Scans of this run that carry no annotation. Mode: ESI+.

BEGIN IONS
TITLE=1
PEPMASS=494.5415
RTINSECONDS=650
135.0019 325
143.8586 247
184.0783 331
189.0203 259
198.2338 301
226.9518 825
243.1783 283
246.0796 253
256.2612 283
257.2945 241
268.2669 283
270.3115 265
270.3409 277
271.1302 271
350.0157 241
357.1422 253
358.9227 265
359.8714 289
362.9252 596
376.2419 241
408.1825 283
429.2570 241
447.9170 259
455.3132 999
456.3038 265
479.4079 307
492.2996 337
492.5520 409
END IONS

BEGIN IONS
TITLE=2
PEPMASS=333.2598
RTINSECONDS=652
113.0143 323
119.0880 338
129.9858 715
135.0012 292
146.0095 400
153.0475 323
164.0987 354
190.9121 469
196.9961 338
197.9763 269
206.1167 354
224.8875 284
226.9462 323
263.1267 307
265.2553 323
265.9609 584
272.8816 346
277.1659 307
286.1845 384
331.0422 269
331.1004 999
331.2055 430
END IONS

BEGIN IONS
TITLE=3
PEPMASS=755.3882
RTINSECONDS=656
226.9555 17
442.2965 16
460.9415 12
507.1967 13
522.2231 11
573.2482 14
632.4276 16
654.3218 18
655.3150 39
656.3267 14
694.3505 33
695.3486 97
696.3545 60
697.3541 21
709.3749 28
710.3844 480
711.0052 15
711.3821 999
711.6295 13
712.3835 747
712.5903 12
713.3865 175
714.3879 56
751.3967 15
751.4921 11
752.4150 21
753.4144 17
753.5349 12
END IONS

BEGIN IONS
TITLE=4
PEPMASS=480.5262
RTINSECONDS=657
140.1733 185
145.1396 171
149.0553 171
207.1685 210
226.9980 229
244.0069 171
256.3240 175
293.2204 195
307.2608 292
320.9337 224
363.0250 214
431.2465 171
433.4401 175
434.4435 185
437.0530 180
441.4003 999
442.4023 365
442.4921 190
463.4658 190
471.9073 190
477.3387 214
478.3462 171
478.4614 234
END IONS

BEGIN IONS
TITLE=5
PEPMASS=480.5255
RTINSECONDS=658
92.9388 505
108.0164 483
149.0959 593
175.0294 417
180.1602 582
184.8369 417
227.0625 615
237.1606 428
280.0315 450
285.9591 494
299.3528 406
317.3436 516
321.1782 417
323.9850 571
344.0816 384
351.3127 505
371.3367 878
433.0880 571
433.5065 483
440.3643 406
441.4052 461
441.5096 999
442.5101 768
443.2223 428
448.7676 593
477.4547 779
478.4693 395
478.5121 582
END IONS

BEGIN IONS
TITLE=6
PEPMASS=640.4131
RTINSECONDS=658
109.1033 852
123.1398 558
162.1259 558
199.2436 705
210.1832 852
282.9775 558
283.0713 544
296.9980 514
302.2738 588
315.1840 529
363.3395 676
371.0107 558
394.9562 661
402.1275 852
431.1103 558
438.3697 647
470.5120 529
475.1636 529
489.1140 647
517.7249 558
569.6043 999
585.2051 558
596.8447 529
623.0886 573
625.7152 602
637.6082 558
638.7632 588
638.8486 823
END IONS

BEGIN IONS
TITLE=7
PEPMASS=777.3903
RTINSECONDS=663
147.1889 119
159.0414 138
206.2342 131
215.0724 157
227.0606 403
255.1111 119
295.0765 117
310.1372 124
363.1064 171
365.1188 208
378.7789 159
431.1143 150
470.1563 168
494.7660 171
613.6355 229
628.1000 124
628.9185 136
661.7016 164
697.7711 999
698.7772 473
699.7785 246
773.7390 250
773.8702 145
774.7295 585
774.9360 147
775.0082 122
775.2484 239
775.7939 138
END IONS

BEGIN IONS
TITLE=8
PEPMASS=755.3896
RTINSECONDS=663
227.0616 17
332.3031 12
654.6547 11
655.6343 25
656.6340 13
694.6871 27
695.6880 112
696.6927 45
697.7139 12
709.7217 36
710.7272 434
711.7253 999
711.8464 11
712.6330 10
712.7281 513
713.7312 180
714.7324 25
751.8969 12
752.7751 23
753.7640 20
END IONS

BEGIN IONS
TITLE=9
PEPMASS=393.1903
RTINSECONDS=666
121.0444 277
137.1181 190
149.0939 266
151.1679 206
159.0435 999
181.1863 288
189.1749 261
222.2173 233
227.0652 581
239.0176 223
249.1534 261
255.0122 261
258.1001 212
260.8258 331
266.1155 320
279.3409 244
283.1972 239
305.9942 228
310.3206 206
315.2569 244
323.0455 233
357.9253 255
362.3658 255
366.8416 217
391.3534 201
391.3770 304
391.4832 272
END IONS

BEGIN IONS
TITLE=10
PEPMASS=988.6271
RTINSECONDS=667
146.1339 75
159.0516 79
161.1651 93
227.0636 318
264.2350 81
295.0825 169
342.3888 206
417.0592 90
431.1304 124
432.1074 100
454.7280 82
457.1084 90
508.8473 91
515.6148 79
621.5925 88
654.1663 79
662.5690 77
663.7533 79
709.7181 999
710.7317 545
711.7342 502
712.7247 239
713.7360 95
720.1882 93
852.0069 82
885.2261 79
907.0255 77
986.0742 79
END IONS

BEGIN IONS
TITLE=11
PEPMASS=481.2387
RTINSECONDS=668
149.0939 138
173.1004 165
179.0507 156
198.0712 147
205.1804 144
232.2297 135
245.0404 159
271.2769 156
278.2328 147
289.3264 141
295.2550 156
348.0711 135
358.7897 141
364.1074 153
372.0401 138
412.4116 204
432.3437 204
441.4577 141
441.5116 999
442.5233 258
445.5063 153
462.4855 147
475.7876 144
478.5183 231
478.7798 150
479.0151 138
479.4927 225
479.5652 231
END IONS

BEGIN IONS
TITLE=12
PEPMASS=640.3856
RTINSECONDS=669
108.1347 666
130.0520 808
173.1543 602
198.0740 602
202.0499 983
213.2252 619
227.0498 999
228.0680 650
266.0949 761
274.7240 713
283.1424 697
325.2125 634
331.3914 730
341.3920 682
371.3224 619
402.1428 602
405.1024 697
431.4748 634
449.3932 650
470.1592 935
473.1321 824
479.6907 634
509.4770 619
559.0894 745
570.5960 730
620.9652 967
637.4892 666
637.7422 634
END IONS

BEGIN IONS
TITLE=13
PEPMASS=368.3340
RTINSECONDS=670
102.1076 779
163.0779 739
184.9720 939
234.0834 719
234.2296 999
252.9993 799
255.2120 859
301.3245 919
325.3984 719
END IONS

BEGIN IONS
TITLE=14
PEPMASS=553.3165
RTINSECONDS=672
122.1520 42
159.0404 76
176.2242 38
186.1774 42
217.1756 50
235.2480 45
242.2210 44
259.2346 45
273.0822 41
291.3229 57
292.9153 53
311.3532 49
373.2953 38
385.3495 38
442.4450 39
464.7212 41
467.4116 50
481.4999 41
493.7781 41
497.5178 999
498.5212 396
500.5206 50
509.1894 46
516.7747 44
549.8571 51
550.8979 132
551.6198 534
551.6846 46
END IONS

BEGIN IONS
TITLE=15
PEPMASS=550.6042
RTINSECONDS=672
138.1001 102
146.0269 97
186.1734 106
228.0730 127
244.0680 148
303.3265 136
312.0786 102
363.3412 104
385.3220 111
397.4203 92
441.4437 115
447.6669 108
463.0404 95
464.7426 127
467.3600 97
469.5488 115
477.9941 131
481.4928 217
481.6615 118
482.4908 115
483.2620 102
488.5015 115
497.5170 999
498.5185 265
532.8353 106
547.6000 178
548.6254 102
548.8478 185
END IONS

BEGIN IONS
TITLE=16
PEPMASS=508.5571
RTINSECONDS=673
91.0220 297
116.1099 336
157.1783 381
184.9778 351
213.1754 328
227.0672 450
235.1966 282
263.2960 397
307.0345 343
371.3441 526
373.3461 343
375.2642 366
384.0187 290
413.4667 328
437.4494 534
439.3876 297
441.5092 496
442.5271 290
443.5118 320
452.0127 320
459.4243 313
464.7308 389
469.5503 999
470.5634 762
488.7519 435
491.5257 336
505.5971 328
506.6920 290
END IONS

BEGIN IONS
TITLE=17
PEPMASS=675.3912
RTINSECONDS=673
159.0131 512
159.0419 478
162.1159 419
185.9783 520
212.1940 445
229.0577 344
339.0927 411
361.3465 470
371.3370 386
389.0403 461
402.1332 999
405.1203 361
437.0705 428
442.5355 411
447.4447 378
447.6890 386
451.5388 495
561.4398 369
593.6686 352
599.6937 461
601.5574 361
643.7916 411
654.7841 403
672.2756 503
672.7136 587
673.2515 378
673.6369 361
673.8280 604
END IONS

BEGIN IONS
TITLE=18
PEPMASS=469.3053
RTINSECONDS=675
130.0485 365
138.1377 490
159.0355 346
173.1250 500
201.0533 596
227.0624 865
253.0000 346
266.0852 932
289.2677 413
302.0004 423
329.3243 384
353.9632 375
382.3427 346
385.3420 490
427.4985 538
428.4904 480
466.5370 375
466.7493 845
466.7610 999
467.0507 336
467.4763 327
467.4906 298
467.5585 404
467.7632 548
END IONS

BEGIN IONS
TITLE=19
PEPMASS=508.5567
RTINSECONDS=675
127.1035 531
152.1499 416
159.0441 557
185.9754 371
194.1121 363
208.2079 363
224.7602 363
233.1917 398
244.0559 398
257.2162 504
266.0974 504
301.0013 389
311.0237 371
317.1237 363
393.4042 425
415.2331 416
425.3464 478
439.3504 371
441.4678 380
459.4367 398
466.7366 628
469.5508 999
470.5563 637
471.5531 654
505.5641 433
505.6079 389
506.6032 398
506.8007 769
END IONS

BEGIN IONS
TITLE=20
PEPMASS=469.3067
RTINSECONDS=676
130.0485 235
175.1025 306
181.2059 235
182.9816 253
185.1395 306
201.0470 235
227.0618 511
266.0893 353
283.3116 270
352.9702 329
383.3387 206
385.3604 229
410.1160 294
425.4683 212
427.4945 229
428.4856 253
466.5417 212
466.7518 999
467.0547 370
467.3294 223
467.4699 464
467.5097 441
467.5417 217
467.7095 182
467.7549 206
END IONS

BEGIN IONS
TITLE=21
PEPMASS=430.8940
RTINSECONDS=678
159.0024 105
227.0053 999
227.0724 81
228.0106 70
229.0112 87
242.9874 87
252.9420 57
266.0132 76
271.2433 68
293.0254 57
295.0089 55
306.9704 63
311.3769 57
318.9461 51
320.9471 78
350.1505 73
365.1890 65
365.2537 71
374.3523 76
397.3446 62
428.3216 73
428.3877 76
428.4596 67
429.2547 54
429.3256 111
END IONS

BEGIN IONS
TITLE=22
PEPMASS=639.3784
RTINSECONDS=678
71.0238 402
122.1292 544
130.0247 357
159.0055 402
173.1906 348
184.9302 464
189.0649 375
193.1706 473
214.2002 464
228.0114 785
283.3295 758
301.0737 348
303.1912 357
320.9257 375
334.0151 437
375.2907 357
402.0233 375
431.0227 999
432.0435 509
445.9269 357
501.0217 375
569.4382 571
598.5981 392
600.7380 464
621.8107 348
636.6099 696
636.8510 562
637.6291 678
END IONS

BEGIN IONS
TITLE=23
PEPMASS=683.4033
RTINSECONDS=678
187.1838 525
227.0079 999
227.0544 674
227.2524 575
251.1597 549
266.0266 475
285.2273 575
289.1674 537
310.0927 624
319.2412 500
325.2550 525
331.2524 575
380.0042 475
393.9910 687
431.0097 662
469.4230 500
562.4926 500
599.1388 687
613.4775 562
617.3069 650
628.6893 500
634.9988 512
654.0040 537
665.6157 487
679.6523 537
680.7511 537
681.0438 587
681.6385 500
END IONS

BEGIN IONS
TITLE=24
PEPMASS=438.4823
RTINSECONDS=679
158.9657 999
170.1200 594
180.9915 518
186.2150 544
198.2368 658
214.2489 468
217.1193 493
226.9577 329
241.0695 531
282.9564 493
303.2655 442
317.1427 468
364.3088 493
367.0224 442
371.1678 518
375.2430 569
423.0984 569
436.2006 620
END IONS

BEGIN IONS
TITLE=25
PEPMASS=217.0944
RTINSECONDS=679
49.9184 612
159.0903 709
174.0152 628
200.1357 999
215.0905 773
215.1500 773
END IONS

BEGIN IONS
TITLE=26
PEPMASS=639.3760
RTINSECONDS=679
129.9926 633
158.9636 544
185.8922 557
214.0683 708
226.9503 999
227.2080 557
227.9526 544
243.1258 481
257.1320 696
258.9319 582
265.9623 519
268.9717 746
283.2645 544
283.3080 557
303.1442 557
304.1534 493
330.1793 670
330.2552 595
492.5402 633
542.4475 633
569.3002 582
605.4061 531
619.5623 493
636.5106 544
636.8169 493
637.3745 822
637.4246 519
637.5655 506
END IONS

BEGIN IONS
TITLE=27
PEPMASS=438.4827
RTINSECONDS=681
149.0303 870
168.9977 838
184.8839 645
215.1411 838
217.1220 806
226.9572 612
242.2574 806
242.2852 500
255.2331 693
259.1047 693
261.1399 742
272.0814 596
283.3112 564
308.3362 564
321.8526 677
326.1588 742
326.9285 564
369.1528 709
371.1699 612
372.1723 790
373.3982 677
390.1779 580
406.7282 999
436.3831 854
436.4538 596
END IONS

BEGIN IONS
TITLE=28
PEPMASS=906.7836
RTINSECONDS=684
95.0857 85
137.9375 116
226.9499 999
265.9602 85
301.0038 89
304.9637 87
354.1398 95
362.9188 225
430.9064 264
450.1278 89
472.9159 93
480.5555 93
494.5597 124
498.8841 138
509.4595 93
517.8813 87
537.8497 97
559.2402 114
566.8880 221
625.2822 93
634.8709 155
634.9144 89
702.8589 171
770.8546 235
860.5621 95
902.5454 91
903.5582 481
904.5582 210
END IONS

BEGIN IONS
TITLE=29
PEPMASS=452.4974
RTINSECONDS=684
129.9772 455
184.8906 455
197.9774 488
226.2526 444
226.9484 455
236.9199 500
241.2715 444
242.2854 510
256.2975 422
263.1229 400
272.7364 621
311.3222 400
341.1593 477
351.2430 389
357.3381 521
373.1685 488
383.1072 500
385.1395 500
395.7895 488
405.2253 410
409.3383 455
413.2542 488
414.2739 444
449.4018 999
450.2376 521
450.3051 455
450.3558 877
450.7361 455
END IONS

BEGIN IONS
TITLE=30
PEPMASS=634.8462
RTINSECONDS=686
158.9624 236
226.9501 880
228.9587 68
362.9237 999
363.0498 59
363.9268 121
364.9598 66
404.9093 59
424.2669 62
427.2978 66
430.9136 803
431.9178 144
434.0717 59
498.8978 268
513.3669 77
535.3237 63
548.5703 61
566.8793 82
569.2991 81
572.4067 66
588.2623 62
599.9097 66
600.8900 63
631.3794 85
631.4383 80
631.5743 75
632.4517 135
632.5765 119
END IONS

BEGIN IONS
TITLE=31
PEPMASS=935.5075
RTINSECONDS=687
108.0841 154
216.9212 173
226.9520 999
226.9870 218
362.9275 280
364.9142 173
391.8993 183
430.9044 378
452.5153 189
455.3130 280
458.4811 161
483.9521 170
503.2432 315
504.2422 268
522.5991 211
524.8348 183
606.2955 186
607.2544 249
608.3052 170
625.2542 290
632.3099 167
634.8449 164
693.2802 315
694.2941 268
702.8492 186
770.8225 167
872.8384 151
932.7082 151
END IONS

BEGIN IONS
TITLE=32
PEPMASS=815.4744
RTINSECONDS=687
124.9531 224
149.0213 273
172.1235 234
174.9315 204
192.0797 199
226.9510 512
243.9067 313
265.9686 224
268.9959 209
271.8827 204
362.9312 209
365.1005 199
388.8595 303
407.1070 253
407.8221 253
430.9140 999
447.9056 204
508.9481 209
516.7863 229
539.2594 258
540.2485 239
608.8810 199
651.8674 199
676.8598 199
800.9745 224
810.2504 199
813.5566 278
813.7747 229
END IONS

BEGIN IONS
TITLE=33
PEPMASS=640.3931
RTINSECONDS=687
129.9886 266
158.9636 462
159.1142 248
185.9016 248
226.9478 237
229.9506 260
282.3319 283
309.9825 242
343.2288 375
360.2111 266
365.1233 375
368.9402 277
373.8844 266
375.1940 277
389.2167 248
391.1628 242
471.2731 254
477.3458 271
490.8595 306
562.5828 271
569.3304 370
591.2881 242
621.6749 312
637.3376 242
638.0936 254
638.4680 364
638.5398 266
640.4026 999
END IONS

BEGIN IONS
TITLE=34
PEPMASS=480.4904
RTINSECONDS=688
174.9928 121
226.9535 194
228.2308 385
242.9265 119
256.2636 999
265.9589 206
273.0897 121
289.1899 116
293.1635 121
293.2453 123
310.1977 157
315.3331 123
352.7946 143
374.3018 119
441.2997 556
442.3211 116
477.2343 148
477.2663 208
478.2441 211
END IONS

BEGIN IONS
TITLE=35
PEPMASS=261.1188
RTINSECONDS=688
115.9684 409
150.9451 397
158.0222 409
173.0787 500
179.0762 601
187.0630 500
192.0060 420
220.1439 466
258.2815 443
258.9440 466
259.0849 488
259.1138 306
259.2856 999
END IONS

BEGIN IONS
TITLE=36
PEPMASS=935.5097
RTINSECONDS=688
130.9873 110
158.9630 255
226.9512 506
362.9316 236
430.9126 166
454.4962 242
454.6980 101
455.2581 112
455.4933 97
456.8438 105
487.2920 99
502.7460 107
503.2435 999
503.3576 166
504.2477 472
546.2629 105
606.4184 97
607.2676 386
608.2533 257
662.3364 99
675.2830 131
676.2985 97
693.2964 807
694.2900 188
770.8686 166
885.5422 107
932.5697 131
932.6582 116
END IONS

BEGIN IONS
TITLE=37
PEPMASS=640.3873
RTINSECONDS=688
48.9443 537
129.9870 512
158.9593 637
172.0668 500
226.9516 687
243.1189 662
296.9961 549
297.1573 500
310.3169 549
311.2115 574
311.3029 512
362.9210 749
381.2028 625
434.4552 537
542.2883 487
555.6390 525
562.1558 612
569.3210 899
569.4275 649
573.3192 625
574.5255 549
586.2874 549
587.2468 612
637.3023 625
637.3748 999
637.8501 574
638.3685 712
638.6858 724
END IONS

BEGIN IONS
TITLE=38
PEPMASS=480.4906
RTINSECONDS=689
226.9541 216
228.2335 299
256.2630 999
257.2664 497
284.2916 442
312.3235 341
363.4011 185
395.1432 187
438.4727 198
441.1399 174
441.2950 716
442.2939 250
478.4404 169
END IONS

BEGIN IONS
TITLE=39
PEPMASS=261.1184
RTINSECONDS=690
113.9647 912
158.8668 912
159.1152 782
187.0525 760
197.1201 847
259.1166 999
259.2104 847
259.2857 695
END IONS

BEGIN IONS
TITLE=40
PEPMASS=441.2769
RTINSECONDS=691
127.1098 97
129.9846 114
158.9592 130
162.8420 99
162.9081 92
173.1676 101
185.1243 99
214.2481 119
217.1126 90
226.9492 112
240.2659 90
243.1280 125
245.0965 92
271.3195 132
284.8669 88
299.7876 101
304.9721 132
324.2019 86
371.1619 152
377.1564 103
377.3419 90
381.3463 106
399.2397 92
438.2450 180
438.5023 999
439.2475 97
439.3339 95
439.5000 321
END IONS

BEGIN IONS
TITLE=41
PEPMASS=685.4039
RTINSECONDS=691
70.9415 165
139.0976 136
158.9636 222
174.1568 147
208.1395 141
226.9485 205
226.9822 127
228.9551 133
235.1567 165
256.2892 156
263.1661 130
280.9936 167
299.0678 124
342.0107 150
353.9205 127
362.9225 127
432.1059 144
440.8546 124
463.3540 124
487.3312 127
504.3133 136
523.8843 156
545.3699 141
550.8636 139
553.3141 130
625.4246 124
682.5270 130
683.4373 999
END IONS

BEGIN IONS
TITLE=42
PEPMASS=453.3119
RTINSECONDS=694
107.9972 79
122.0886 63
144.9746 68
167.0873 65
186.9669 70
187.0347 999
188.0388 77
216.0046 84
226.2562 84
242.2868 74
254.2818 107
320.8610 163
329.0421 76
352.2847 70
368.1530 79
380.4436 82
387.1721 70
388.9693 60
413.2645 175
419.2760 68
430.9135 84
446.2769 81
450.3393 67
450.7491 82
451.0914 67
451.2142 76
451.2541 156
451.3764 506
END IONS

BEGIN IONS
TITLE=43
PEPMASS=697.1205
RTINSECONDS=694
145.0465 69
149.1306 71
158.9583 147
182.1057 69
214.2531 79
219.0988 81
226.9548 133
252.9788 84
261.1252 74
272.1978 91
275.8681 72
293.0531 74
294.9471 79
348.8749 77
362.9294 131
367.3324 71
373.2711 999
374.2753 423
380.3660 99
420.8955 88
538.6166 72
555.4113 72
630.3794 91
661.4453 74
678.3829 76
687.4276 71
693.4677 86
695.5713 83
END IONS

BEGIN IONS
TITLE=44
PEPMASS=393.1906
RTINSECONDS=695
105.9725 166
130.0132 181
157.0278 206
157.1425 265
159.0006 299
201.0000 140
208.1172 136
227.0071 999
257.1283 136
259.0310 166
277.2854 177
301.2910 188
319.9846 159
334.2331 147
334.3132 133
337.2787 151
338.2628 151
346.8615 133
363.3498 136
374.2556 170
377.0604 147
383.6600 147
389.7978 162
390.3512 195
390.4546 151
391.2873 347
391.3665 295
391.4088 166
END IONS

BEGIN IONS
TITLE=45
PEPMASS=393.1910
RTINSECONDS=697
121.0482 201
130.0474 182
159.0394 999
181.0087 182
182.9881 136
227.0603 484
239.0074 139
241.3058 170
247.2580 205
256.1135 178
281.2696 182
311.2740 151
315.3510 163
323.2839 166
323.3734 155
325.2197 143
340.9398 136
352.0604 174
362.3734 155
370.9964 136
385.1360 205
388.6721 143
390.3720 136
390.4472 174
391.3780 166
391.4268 329
391.4620 190
END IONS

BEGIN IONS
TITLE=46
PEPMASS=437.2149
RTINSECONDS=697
130.0497 390
165.0954 312
184.9782 999
217.1853 273
233.2289 328
267.0831 312
271.0048 297
369.1849 304
371.3399 328
375.4423 375
417.0253 312
434.2458 492
434.5072 500
435.3459 422
435.4289 765
435.5126 336
END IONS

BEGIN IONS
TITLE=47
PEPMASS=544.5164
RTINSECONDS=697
165.0903 66
175.0851 81
226.9839 64
237.2686 83
252.9976 71
271.1064 117
300.1084 63
319.2802 66
350.1207 63
413.4837 85
417.3465 76
431.4914 61
447.4498 74
502.7392 999
503.7437 367
504.7497 123
507.5486 69
510.5940 78
511.0305 71
541.6976 63
542.0772 74
542.6753 93
542.8187 66
END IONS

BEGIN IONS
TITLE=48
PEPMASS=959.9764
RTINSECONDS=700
135.0668 35
139.1319 29
201.0635 30
217.0415 39
227.0606 137
243.0514 32
243.7892 30
244.0659 29
258.3260 34
266.0938 48
277.9971 30
329.3289 34
356.2375 37
363.1012 72
420.1533 28
431.1238 59
438.7168 32
480.7469 999
481.7508 362
482.7582 90
483.5789 30
483.7366 43
495.8126 34
603.1806 36
678.7029 30
774.8467 37
810.3104 33
957.9797 43
END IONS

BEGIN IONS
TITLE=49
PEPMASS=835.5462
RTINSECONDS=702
159.0410 113
187.2349 69
198.0711 74
227.0602 999
228.0686 82
229.0671 64
266.0883 79
295.0842 89
319.3156 66
353.2715 64
355.3212 74
358.3560 89
363.1030 213
413.4754 71
431.1279 251
432.1531 71
499.1429 126
500.5596 81
553.5492 122
567.1698 255
599.1047 69
635.1740 111
703.1992 358
704.1971 71
771.8434 177
788.2313 92
801.9561 74
833.0040 90
END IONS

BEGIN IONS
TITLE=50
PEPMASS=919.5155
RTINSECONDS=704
227.0626 293
363.1026 160
431.1374 115
476.4808 130
477.4919 107
485.4657 112
503.4875 209
504.4882 135
522.8472 102
531.4960 383
532.4959 176
533.5104 105
559.5013 290
560.5076 169
563.5433 119
591.5456 999
592.5486 797
593.5545 123
659.5995 207
660.6110 220
677.6243 455
678.6255 244
679.6290 110
788.2062 97
832.9526 133
833.9521 105
875.9897 207
901.9733 119
END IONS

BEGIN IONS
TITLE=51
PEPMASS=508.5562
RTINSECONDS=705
142.1251 567
159.0457 486
221.2109 621
227.0554 540
235.0256 554
247.2730 608
250.7601 594
261.2422 500
266.0983 500
302.9527 648
307.0483 527
317.2763 554
331.3327 567
371.1297 635
381.3628 621
391.3958 648
421.4469 527
424.3577 500
437.3575 621
437.4402 905
441.4178 608
442.5269 594
457.4719 554
459.4455 554
470.5510 689
482.3879 513
491.7505 527
506.7710 999
END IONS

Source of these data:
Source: Cyanobacteria
Acquired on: maXis
Preparation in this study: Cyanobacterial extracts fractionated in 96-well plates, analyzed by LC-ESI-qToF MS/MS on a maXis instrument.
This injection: method: LC-ESI-qToF MS/MS, maXis
Data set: Cyanobacteria
